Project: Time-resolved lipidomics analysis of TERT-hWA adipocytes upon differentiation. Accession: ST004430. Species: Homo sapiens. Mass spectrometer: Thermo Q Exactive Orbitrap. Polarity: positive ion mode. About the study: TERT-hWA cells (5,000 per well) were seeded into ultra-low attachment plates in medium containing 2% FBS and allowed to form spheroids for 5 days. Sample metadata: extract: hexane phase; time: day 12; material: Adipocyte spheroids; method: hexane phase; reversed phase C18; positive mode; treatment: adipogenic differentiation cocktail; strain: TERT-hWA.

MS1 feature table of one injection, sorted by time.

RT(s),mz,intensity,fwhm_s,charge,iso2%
1052,450.3586,5.9e4,35,-,-
1055,402.8249,6.2e4,46,-,-
1055,284.9936,5.5e4,48,-,-
1055,299.1469,5.3e4,40,-,-
1058,825.6381,2.0e5,19,1,-
1058,464.3742,1.8e5,438,-,-
1058,515.8925,1.3e5,534,-,-
1058,400.8280,5.9e4,51,-,-
1058,513.4200,5.9e4,271,-,-
1058,719.8556,5.4e4,13,-,-
1058,313.1620,5.2e4,48,-,-
1058,252.1808,5.2e4,48,-,-
1060,299.1105,1.9e5,435,-,-
1060,918.7564,1.2e5,43,1,-
1060,923.7691,9.5e4,78,-,-
1060,641.8389,7.5e4,48,-,-
1060,431.9179,7.2e4,480,-,-
1060,261.2428,6.5e4,354,-,-
1060,366.2642,5.6e4,24,-,-
1060,270.9780,5.3e4,27,-,-
1060,300.8957,5.2e4,24,-,-
1060,563.3704,5.0e4,29,-,-
1060,427.8472,5.0e4,19,-,-
1060,615.5809,4.8e4,16,-,-
1063,556.8609,3.2e5,658,-,-
1063,429.2408,2.8e5,46,1,-
1063,799.6227,2.4e5,16,1,-
1063,447.9047,2.0e5,446,-,-
1063,255.0590,1.9e5,43,-,-
1063,422.8823,1.8e5,693,-,-
1063,309.2039,1.3e5,51,-,-
1063,548.8290,1.0e5,752,-,-
1063,923.7112,9.1e4,16,1,-
1063,264.9286,7.4e4,709,-,-
1063,441.7885,7.1e4,59,-,-
1063,925.7829,6.8e4,38,-,-
1063,686.4396,6.7e4,32,-,-
1063,350.9874,6.6e4,38,-,-
1063,384.2081,6.4e4,38,-,-
1063,560.5218,6.2e4,24,-,-
1063,588.5533,5.6e4,19,-,-
1066,569.4341,3.8e5,35,1,-
1066,850.6973,1.9e5,13,-,-
1066,553.4603,1.6e5,32,-,-
1066,311.9294,1.4e5,513,-,-
1066,865.6615,1.3e5,37,-,-
1066,281.1735,9.5e4,182,-,-
1066,651.8676,7.5e4,435,-,-
1066,469.3297,7.4e4,38,-,-
1066,363.9301,7.2e4,435,-,-
1066,567.3221,7.1e4,32,-,-
1066,684.8035,7.0e4,54,-,-
1066,495.8348,5.4e4,13,-,-
1068,835.6798,1.4e5,19,1,-
1068,773.6070,1.3e5,13,-,-
1068,336.1290,8.7e4,51,-,-
1068,481.2850,7.2e4,40,-,-
1068,415.2728,6.7e4,21,-,-
1068,470.8128,5.9e4,35,-,-
1068,468.8156,5.8e4,38,-,-
1068,276.8787,5.6e4,46,-,-
1071,284.9104,2.2e5,448,-,-
1071,354.8948,2.0e5,690,-,-
1071,480.8414,1.2e5,758,-,-
1071,369.8882,1.1e5,247,-,-
1071,982.7295,6.8e4,11,-,-
1071,269.1364,5.6e4,32,-,-
1074,922.7855,3.1e5,11,-,-
1074,478.8445,1.8e5,443,-,-
1074,614.8195,1.3e5,688,-,-
1074,317.1152,1.2e5,43,-,-
1074,261.1102,7.7e4,432,-,-
1074,301.9006,7.7e4,432,-,-
1074,352.2483,7.1e4,38,-,-
1074,554.4627,6.1e4,19,-,-
1074,281.1651,6.1e4,46,-,-
1074,331.2230,5.8e4,43,-,-
1074,251.1640,5.1e4,11,-,-
1077,682.8068,1.2e5,685,-,-
1077,315.1782,9.1e4,335,-,-
1077,348.9905,6.6e4,40,-,-
1077,832.2421,4.4e4,13,-,-
1079,726.6595,3.1e5,16,1,-
1079,251.1277,6.1e4,46,-,-
1079,974.8144,4.8e4,19,-,-
1082,770.8518,1.4e5,440,-,-
1082,922.8409,9.8e4,83,-,-
1082,560.4236,8.1e4,214,-,-
1085,934.8099,3.6e5,19,1,-
1085,959.6502,3.5e5,16,1,-
1085,830.7226,3.2e5,46,1,-
1085,923.7738,2.8e5,14,-,-
1085,818.5752,2.5e5,14,-,-
1085,868.7895,2.5e5,13,-,-
1085,949.6265,1.5e5,11,1,-
1085,433.3317,1.1e5,303,-,-
1085,327.3818,9.9e4,1018,-,-
1085,356.2794,9.6e4,416,-,-
1085,272.2220,7.0e4,32,-,-
1087,801.6958,3.6e5,11,1,-
